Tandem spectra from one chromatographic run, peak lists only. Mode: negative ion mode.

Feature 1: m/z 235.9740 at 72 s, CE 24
peak_list <- data.frame(mz = c(59.0125, 94.9240, 154.0119, 154.0615, 154.9276, 168.0271, 191.9838),
  intensity = c(100, 4, 12, 19, 8, 9, 10))

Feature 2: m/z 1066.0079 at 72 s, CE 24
peak_list <- data.frame(mz = c(86.0312, 92.0743, 95.8984, 116.9712, 127.0005, 141.0157, 167.9306, 223.0205, 280.9799, 291.0087, 305.0260, 328.9851, 387.0299, 410.9885, 967.7612),
  intensity = c(12, 21, 10, 23, 43, 100, 12, 24, 14, 30, 27, 13, 16, 22, 15))

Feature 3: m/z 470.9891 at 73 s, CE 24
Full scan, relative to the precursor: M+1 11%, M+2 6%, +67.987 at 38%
peak_list <- data.frame(mz = c(59.0125, 127.0003, 141.0161, 142.0194, 223.0200),
  intensity = c(13, 15, 100, 8, 8))

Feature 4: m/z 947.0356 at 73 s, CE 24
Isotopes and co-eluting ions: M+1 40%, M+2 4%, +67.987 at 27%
peak_list <- data.frame(mz = c(66.9717, 127.0003, 141.0160, 209.0045, 212.7513, 223.0199, 247.9580, 291.0085, 305.0241, 332.8190, 352.9732, 373.0111, 387.0268, 454.9300, 455.0159, 468.9488, 469.0286, 536.9354, 537.0126, 550.9498, 618.9374),
  intensity = c(5, 43, 100, 24, 5, 47, 5, 47, 84, 6, 5, 39, 47, 9, 10, 11, 11, 15, 7, 17, 19))

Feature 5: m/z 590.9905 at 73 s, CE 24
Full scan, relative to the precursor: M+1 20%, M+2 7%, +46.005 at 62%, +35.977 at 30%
peak_list <- data.frame(mz = c(59.0125, 92.0728, 112.9844, 127.0003, 141.0161, 194.9890, 204.9879, 209.0046, 223.0206, 246.9810, 276.9920, 291.0076, 305.0248, 328.9853, 329.9900, 342.8953, 354.0331, 410.9886),
  intensity = c(14, 5, 34, 78, 100, 10, 11, 17, 10, 25, 17, 9, 5, 29, 5, 4, 8, 6))

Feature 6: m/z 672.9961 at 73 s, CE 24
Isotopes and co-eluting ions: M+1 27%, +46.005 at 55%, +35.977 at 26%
peak_list <- data.frame(mz = c(59.0125, 92.0733, 112.9844, 127.0003, 141.0161, 194.9888, 204.9900, 209.0046, 209.2414, 223.0196, 246.9808, 262.9760, 276.9922, 291.0083, 305.0270, 309.1874, 328.9850, 354.0304, 372.9290, 410.9885, 432.8652, 446.8814),
  intensity = c(14, 7, 30, 93, 100, 16, 6, 28, 5, 11, 30, 6, 21, 20, 8, 6, 64, 8, 9, 17, 7, 10))

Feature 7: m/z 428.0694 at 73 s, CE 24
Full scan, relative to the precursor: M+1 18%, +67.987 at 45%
peak_list <- data.frame(mz = c(59.0125, 112.9845, 122.9841, 127.0003, 141.0162, 204.9886, 223.0202, 246.9817, 272.0280),
  intensity = c(26, 27, 4, 45, 100, 6, 4, 6, 5))

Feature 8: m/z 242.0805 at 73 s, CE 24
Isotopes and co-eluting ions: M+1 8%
peak_list <- data.frame(mz = c(59.0125, 78.9578, 131.0815, 141.0157, 159.1131, 168.0426, 173.1038),
  intensity = c(100, 55, 5, 6, 10, 65, 9))

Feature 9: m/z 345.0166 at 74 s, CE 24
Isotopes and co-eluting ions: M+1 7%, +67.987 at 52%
peak_list <- data.frame(mz = c(59.0125, 78.9578, 112.9845, 122.9844, 127.0004, 141.0161, 142.0195, 204.9889, 260.8921),
  intensity = c(23, 5, 36, 8, 34, 100, 4, 4, 14))

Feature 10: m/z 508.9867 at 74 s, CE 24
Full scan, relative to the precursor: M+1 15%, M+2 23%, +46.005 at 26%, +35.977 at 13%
peak_list <- data.frame(mz = c(59.0126, 112.9845, 127.0001, 141.0161, 194.9888, 204.9883, 209.0034, 223.0199, 246.9814, 260.8911, 272.0303, 276.9919, 328.9838, 342.8976, 354.0342),
  intensity = c(19, 22, 46, 100, 7, 5, 5, 8, 22, 7, 4, 7, 7, 8, 6))

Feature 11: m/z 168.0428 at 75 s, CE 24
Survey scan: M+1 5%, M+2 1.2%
peak_list <- data.frame(mz = c(78.9578, 168.0431),
  intensity = c(100, 6))

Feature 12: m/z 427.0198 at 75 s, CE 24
peak_list <- data.frame(mz = c(59.0124, 78.9578, 92.0759, 112.9847, 122.9839, 127.0005, 134.0462, 141.0160, 142.0202, 158.9247, 194.9878, 204.9885, 246.9812, 260.8914, 272.0279, 328.0466, 346.0573),
  intensity = c(17, 10, 4, 22, 7, 27, 15, 100, 4, 17, 6, 5, 16, 18, 5, 11, 6))

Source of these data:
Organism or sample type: Homo sapiens
Instrument: Thermo Q Exactive Orbitrap
Strain: THP1
Genotype: IFITM3 overexpression
Material: cultured cells
Sample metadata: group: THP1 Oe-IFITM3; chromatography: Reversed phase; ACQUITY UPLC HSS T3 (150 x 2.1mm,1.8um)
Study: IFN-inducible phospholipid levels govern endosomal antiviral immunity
